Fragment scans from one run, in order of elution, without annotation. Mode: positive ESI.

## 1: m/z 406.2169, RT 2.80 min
406.2203 999
379.9187 102
266.0762 85
351.1765 85
107.0477 78
132.0842 78
198.9544 78
342.9543 78
258.0333 76
276.0352 76
357.1685 76
387.1403 76
177.0880 73
285.0343 71

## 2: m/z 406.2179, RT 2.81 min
406.2156 999
133.0861 115
177.1147 115
89.0593 100
347.0265 94
404.2787 88
322.9842 82
358.8520 82
375.1386 76
287.9181 68
203.0339 59

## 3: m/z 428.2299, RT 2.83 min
428.2305 999
210.1173 91
144.0780 76
166.0865 70
301.7733 65
212.0337 59
127.0892 56
221.1181 56
76.0212 54
367.0305 50
419.2146 46
353.0237 39
366.0638 35
250.8034 31

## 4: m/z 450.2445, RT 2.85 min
450.2452 999
276.1597 165
341.2769 103
181.0134 84
327.1119 80
227.1329 75
277.1603 71
314.2749 71
298.1271 69
426.0560 69
133.0865 67
361.9562 67
274.1451 63
299.1496 59

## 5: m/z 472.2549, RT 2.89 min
472.2556 999
116.0726 99
147.0013 90
281.1143 76
314.0283 76
296.1199 73
224.9357 69
317.2207 67
341.9558 67
470.2020 67
384.8496 65
204.9773 61
179.0727 59
469.2532 59

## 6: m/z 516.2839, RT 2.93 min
516.2787 999
199.0185 234
513.2689 228
343.1815 192
513.7679 179
265.1477 160
514.2822 117
177.1125 114
398.9950 104
444.0797 104
338.1461 101
343.0570 101
414.8528 98
282.8377 94

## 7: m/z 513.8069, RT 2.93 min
303.1883 999
413.0526 841
132.0397 806
160.0392 701
144.0791 648
281.2190 648
427.1420 631
89.0620 579
268.8743 579
408.8460 579
214.9148 561
321.2006 561
493.1328 561
221.0047 526

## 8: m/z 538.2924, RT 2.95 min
538.2962 999
361.1973 169
155.0820 135
413.0044 126
355.1234 111
527.3109 111
535.2957 111
361.0810 108
448.8780 108
408.9524 105
349.0820 86
344.1978 83
363.2269 74
418.7698 74

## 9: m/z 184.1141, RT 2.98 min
161.0641 999
144.9943 958
163.1150 958
160.0699 876
122.0503 862
97.9771 671
179.1082 588
141.9580 575
101.0348 547
131.0560 547
161.0399 493
141.9388 438
163.0013 397
115.9992 383

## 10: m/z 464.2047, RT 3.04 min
288.1607 999
203.0720 360
289.1602 242
204.0684 135
290.1626 122
402.9573 100
194.9335 95
439.9117 95
151.1020 93
234.9272 81
327.3488 81
255.2054 78
461.2118 78
236.0560 73

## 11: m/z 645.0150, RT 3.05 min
645.0187 999
144.0744 401
229.9047 360
254.8319 311
438.7128 278
444.0493 262
609.0240 262
637.9536 262
437.9102 254
463.2375 246
483.0384 237
325.2605 229
350.0690 229
233.9514 221

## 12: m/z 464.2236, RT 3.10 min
297.1247 999
288.1582 286
143.9996 192
203.0681 172
204.0744 128
270.1324 128
221.1194 124
289.1512 124
148.0782 118
112.0755 114
280.8402 114
412.2949 114
125.0373 111
275.3345 111

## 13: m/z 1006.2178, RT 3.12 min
644.0120 999
645.0234 266
646.0129 134
744.3757 97
391.8462 84
643.9500 81
521.1705 79
547.3500 79
929.1008 77
226.9541 70
974.9916 68
193.0950 66
823.8698 66
951.6365 66

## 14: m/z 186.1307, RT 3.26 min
163.1147 999
145.1017 270
186.1323 205
127.0914 118
164.1265 109
135.0881 85
145.9548 80
124.9919 74
146.0985 52
162.9987 52
79.0225 50
99.0632 50
128.0952 43
98.9847 37

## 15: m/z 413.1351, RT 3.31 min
142.9395 999
317.0420 205
325.0332 160
269.1285 150
278.9710 140
306.8721 130
200.8883 126
275.0272 116
81.0324 92
133.0994 89
145.1035 89
339.1191 85
285.0957 78
339.0764 78

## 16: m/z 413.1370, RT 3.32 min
142.9375 999
280.8980 126
370.9893 101
391.0284 96
358.8662 82
186.1099 80
357.2016 80
370.0399 77
80.9471 75
144.9250 75
185.9561 70
313.1437 70
202.1702 68
209.0730 68

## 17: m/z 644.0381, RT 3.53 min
312.2615 999
496.3164 782
465.2888 716
522.8445 630
317.1083 608
339.1158 608
563.2280 608
105.1075 565
232.8373 543
469.0298 543
497.9198 543
511.8648 543
585.2385 521
427.7881 500

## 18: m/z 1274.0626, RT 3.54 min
1271.6041 999
1270.6956 890
1220.0212 792
1268.8228 792
1274.0454 731
231.0937 719
1178.5355 695
1270.9821 622
1163.9193 573
1162.2404 561
1148.5676 536
1257.0754 536
1271.9062 524
1108.5201 500

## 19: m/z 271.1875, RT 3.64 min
271.1871 999
195.1303 73
207.0336 67
214.0344 56
98.0613 49
210.8877 49
135.0531 44
201.0408 44
202.0602 43
251.2000 43
255.1940 35
147.0512 31
211.1346 29
82.9455 23

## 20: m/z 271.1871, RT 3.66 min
271.1850 999
202.0592 259
201.0483 220
171.0474 164
136.0809 151
98.0591 134
254.9887 131
140.0023 121
195.1426 111
149.1293 95
240.2346 95
143.0508 88
256.2552 88
247.9524 85

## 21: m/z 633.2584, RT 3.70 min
633.2585 999
299.1373 366
429.1643 124
430.1677 111
315.1304 98
299.1035 93
300.1401 93
598.2303 91
175.0793 89
546.2338 80
554.4675 78
523.9123 75
173.0831 71
424.0684 71

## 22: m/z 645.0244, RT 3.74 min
275.0724 999
513.5736 908
427.1679 863
599.9939 840
257.1127 771
283.0971 771
313.1033 771
521.8096 771
583.9906 771
371.1190 749
274.8798 704
438.9633 704
335.1225 681
582.9650 681

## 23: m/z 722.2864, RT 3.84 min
299.1385 999
418.1434 487
406.1442 214
419.1473 207
300.1385 172
704.2711 161
705.2834 135
607.1923 115
436.1423 113
574.6780 110
192.0193 85
492.6671 78
722.2855 73
567.8552 69

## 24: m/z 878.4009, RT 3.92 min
308.1249 999
309.1325 176
593.2632 170
326.1348 105
594.2719 64
595.2858 27
327.1374 25
310.1304 15
397.2513 13
593.3471 11
726.5101 11
594.2051 10
202.0353 10

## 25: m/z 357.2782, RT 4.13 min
149.1315 999
294.1674 972
193.1190 813
189.1679 786
163.1489 773
247.1749 652
119.0887 639
229.1891 613
217.1927 586
221.1525 573
200.1454 560
195.1419 533
229.1543 533
305.1711 533

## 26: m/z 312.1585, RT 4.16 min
227.0702 999
169.0646 569
112.0773 260
141.0725 183
228.0718 144
131.0490 121
197.0522 99
199.0716 97
310.3383 53
295.2266 51
170.0683 50
275.1990 50
225.1225 46
113.0713 43

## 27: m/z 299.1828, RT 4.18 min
299.1826 999
241.0306 125
280.2779 70
297.2217 70
186.9238 50
258.1267 50
240.2346 48

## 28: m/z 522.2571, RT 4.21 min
481.2311 999
522.2537 988
385.2729 844
190.1306 199
297.1855 192
508.2813 181
182.1120 173
167.9827 166
109.1012 162
461.2157 162
147.0857 155
395.0037 151
184.0769 147
465.9444 136

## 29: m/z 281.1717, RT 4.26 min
281.1692 999
223.1321 352
231.0608 110
207.1045 108
265.1418 97
265.1023 80
101.0614 78
84.0927 76
163.1097 58
97.1031 56
265.2163 41
224.1290 37

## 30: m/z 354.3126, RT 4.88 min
331.3016 999
313.2937 237
332.3021 200
314.2996 192
131.0913 161
107.0846 136
129.0692 134
333.3084 128
352.2708 120
142.9738 117
295.2834 114
188.9993 109
201.0143 100
340.2400 97

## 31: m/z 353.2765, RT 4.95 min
331.3036 999
313.2937 468
353.2805 164
332.3055 140
131.0885 121
228.1337 118
99.0732 116
129.0741 104
147.0803 104
199.1718 99
145.1042 97
301.2512 97
311.2555 89
289.2476 82

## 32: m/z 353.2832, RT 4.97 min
331.3005 999
313.2903 379
295.2874 204
314.3055 169
111.1143 162
95.0181 143
145.1089 137
341.2709 134
127.0933 127
251.2719 118
333.3166 108
83.0878 105
231.2140 105
294.2116 102

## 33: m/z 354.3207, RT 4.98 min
331.3072 999
354.3184 315
313.2885 267
75.0263 211
147.0853 211
131.0907 161
349.3175 131
78.0051 123
99.0643 121
351.3109 113
109.0998 101
330.0881 101
343.1925 91
83.0858 86

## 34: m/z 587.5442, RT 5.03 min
587.5511 999
573.5070 162
523.0221 133
260.0079 109
523.3297 109
322.9044 103
545.3126 103
573.0996 103
421.3747 97
551.2747 97
585.3072 97
533.3351 94
526.8707 91
464.2722 88

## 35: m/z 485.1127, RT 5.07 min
485.1161 999
111.1202 119
80.9478 116
345.2482 108
437.3061 108
464.2017 105
171.1391 100
261.1478 100
274.1047 100
400.0454 100
197.1557 97
262.8412 95
279.2216 92
281.2477 92

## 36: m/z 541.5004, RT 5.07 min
541.5025 999
523.5040 174
273.1807 107
140.1144 88
261.1456 86
284.2911 81
385.1877 78
419.9392 78
539.7106 74
321.2355 67
539.3802 67
462.1877 62
113.0762 59
211.0787 59

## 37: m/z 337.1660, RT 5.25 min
337.1654 999
335.1527 255
333.1467 207
157.0152 172
199.0265 169
189.0053 154
217.0393 124
205.0166 114
185.0065 108
174.9903 106
100.0754 103
253.0746 103
277.1371 103
301.2838 98

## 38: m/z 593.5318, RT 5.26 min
593.5328 999
576.5258 245
98.1126 140
590.5459 137
575.5651 134
310.0331 131
575.5244 123
117.0927 120
121.1002 120
309.2035 120
324.2342 117
310.1406 114
557.3298 108
205.0730 99

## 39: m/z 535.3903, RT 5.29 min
339.2511 999
533.3843 398
519.3973 200
333.2473 197
340.2514 150
403.2477 136
178.1405 122
283.2637 119
517.3842 119
339.2040 116
418.0301 116
502.4003 116
389.2633 112
87.0450 109

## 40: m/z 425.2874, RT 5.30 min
425.2874 999
225.0708 83
122.0972 80
388.3258 73
175.1474 63
127.0807 60
133.0406 58
253.1040 58
284.8149 55
254.8277 53
321.1197 52
407.3398 50
282.7597 48
281.1346 40

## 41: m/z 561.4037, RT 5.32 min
282.2797 999
559.3880 906
310.3091 699
337.2356 378
327.3318 350
165.1646 314
221.0362 271
180.9745 257
340.2607 250
543.3588 243
299.3075 235
499.3354 235
400.7327 221
394.3791 207

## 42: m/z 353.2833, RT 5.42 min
331.3036 999
117.0714 479
332.3009 444
349.3157 374
313.2893 368
123.0404 321
97.0500 304
131.0881 298
142.1084 263
103.0556 240
99.0649 234
313.1690 228
145.1059 222
257.0659 222

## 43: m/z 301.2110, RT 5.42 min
301.2110 999
258.2491 201
276.2662 87
259.2531 75
125.1245 44
255.1126 35
162.0867 33
257.2494 32
134.0855 29
99.1153 27
110.1069 24
85.1056 22

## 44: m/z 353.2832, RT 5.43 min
353.2801 999
313.2917 224
331.3008 188
77.0116 73
141.0208 69
332.3097 66
115.0203 60
269.1094 57
350.1909 57
167.0346 54
156.9799 52
349.2974 52
240.2094 51
147.0864 49

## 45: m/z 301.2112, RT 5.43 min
301.2097 999
258.2530 95
184.8807 50
179.0571 49
260.2560 49
223.2094 42
104.0766 40
265.1551 40
299.1828 40
284.0476 36
253.2611 31
189.0508 29
299.3026 27
197.9708 20

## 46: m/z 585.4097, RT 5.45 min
361.2316 999
585.4073 419
362.2316 306
583.2559 229
299.1390 105
345.1694 90
583.3271 82
583.2986 81
583.3937 81
235.1243 68
179.1007 66
471.8874 63
172.0620 61
369.7978 60

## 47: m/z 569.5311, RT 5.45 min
569.5331 999
282.3005 170
535.3338 160
282.2285 133
283.2714 130
331.2993 130
552.5283 128
310.3148 106
383.2074 98
361.1540 96
257.1142 91
325.1739 91
415.9150 91
277.2393 84

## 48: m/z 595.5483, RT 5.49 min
595.5500 999
577.5448 205
578.5370 152
391.2008 128
593.4224 114
593.2675 103
593.4577 81
403.3566 72
193.1729 68
593.5156 62
79.0535 60
548.4780 60
523.4597 57
576.4838 56

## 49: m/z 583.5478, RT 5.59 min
583.5489 999
361.2358 366
381.2955 251
299.1323 235
117.9665 195
569.4518 175
347.7834 171
563.5325 167
215.1820 163
417.2041 155
190.8994 151
558.0186 143
300.1483 139
416.3400 123

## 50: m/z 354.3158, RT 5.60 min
331.3009 999
332.3060 411
354.3173 325
117.0727 219
313.2897 219
314.2862 185
77.0081 171
147.0847 137
333.2997 107
95.0162 95
334.9431 93
131.0863 82
268.2769 78
255.1836 70

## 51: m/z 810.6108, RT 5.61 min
184.0734 999
810.6038 662
185.0791 198
643.2144 184
781.2493 142
233.0651 128
696.2601 128
475.1774 121
434.2604 118
734.2526 118
778.5586 118
789.4937 118
449.3750 114
747.0106 114

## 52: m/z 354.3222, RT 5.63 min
331.3022 999
313.2913 487
354.3210 460
332.3103 336
131.0893 258
95.0146 208
113.0780 208
117.0722 181
77.0067 155
314.2979 137
97.0464 130
129.0704 130
331.2687 114
101.0474 101

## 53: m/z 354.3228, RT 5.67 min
331.3025 999
131.0868 214
313.2893 184
117.0728 152
111.0602 137
97.0475 132
331.2347 114
165.0000 93
286.8698 91
180.8753 89
325.8454 89
295.2865 86
114.0782 82
333.3092 82

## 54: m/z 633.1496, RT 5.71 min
633.1477 999
357.0686 122
373.0977 96
372.0956 67
630.2449 64
223.0622 62
283.0474 52
629.2244 50
141.1058 46
355.0638 44
226.0598 43
608.3616 40
224.0640 38
631.2348 38

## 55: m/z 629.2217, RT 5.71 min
371.1015 999
223.0621 361
355.0665 322
299.0607 197
372.1039 188
285.0076 183
356.0703 146
207.0330 143
357.0579 136
331.1049 122
297.0760 106
224.0648 89
287.0042 87
372.1386 85

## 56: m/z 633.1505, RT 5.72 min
633.1497 999
373.0998 106
357.0706 96
223.0686 51
224.0605 44
371.0960 30
372.0933 27
283.0518 26
358.0679 25
225.0689 24
529.2966 24
630.2492 24
356.0085 23
297.0755 23

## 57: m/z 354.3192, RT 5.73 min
331.3015 999
77.0075 330
313.2868 263
349.3212 154
332.3119 133
113.0774 121
350.3157 115
101.0389 112
111.1167 103
271.2377 103
123.0407 100
75.0272 97
102.0402 97
171.1150 94

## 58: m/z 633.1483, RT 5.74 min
633.1500 999
332.1037 119
373.1053 116
631.4653 106
357.0677 100
225.0627 53
433.1118 51
302.0215 46
445.1312 46
149.0519 46
356.0713 45
446.1245 41
297.2123 41
619.2241 41

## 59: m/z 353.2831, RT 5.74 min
331.2905 999
111.0632 894
293.1288 859
285.2640 754
313.2895 701
351.2151 683
77.0062 666
266.9957 666
265.1471 631
124.0878 578
101.0432 561
137.0582 561
227.0758 561
351.2565 491

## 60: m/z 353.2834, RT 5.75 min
331.3006 999
111.0621 890
265.1338 738
99.1169 695
195.0643 673
351.1335 630
351.2437 543
313.2910 521
85.0478 500
277.2679 500
351.3159 478
337.1539 456
285.0092 391
333.2032 391

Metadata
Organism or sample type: Homo sapiens
MS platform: maXis
Study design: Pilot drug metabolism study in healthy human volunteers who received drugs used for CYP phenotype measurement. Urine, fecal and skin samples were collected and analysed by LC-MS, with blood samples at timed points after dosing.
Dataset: DrugMetabolism
Tags: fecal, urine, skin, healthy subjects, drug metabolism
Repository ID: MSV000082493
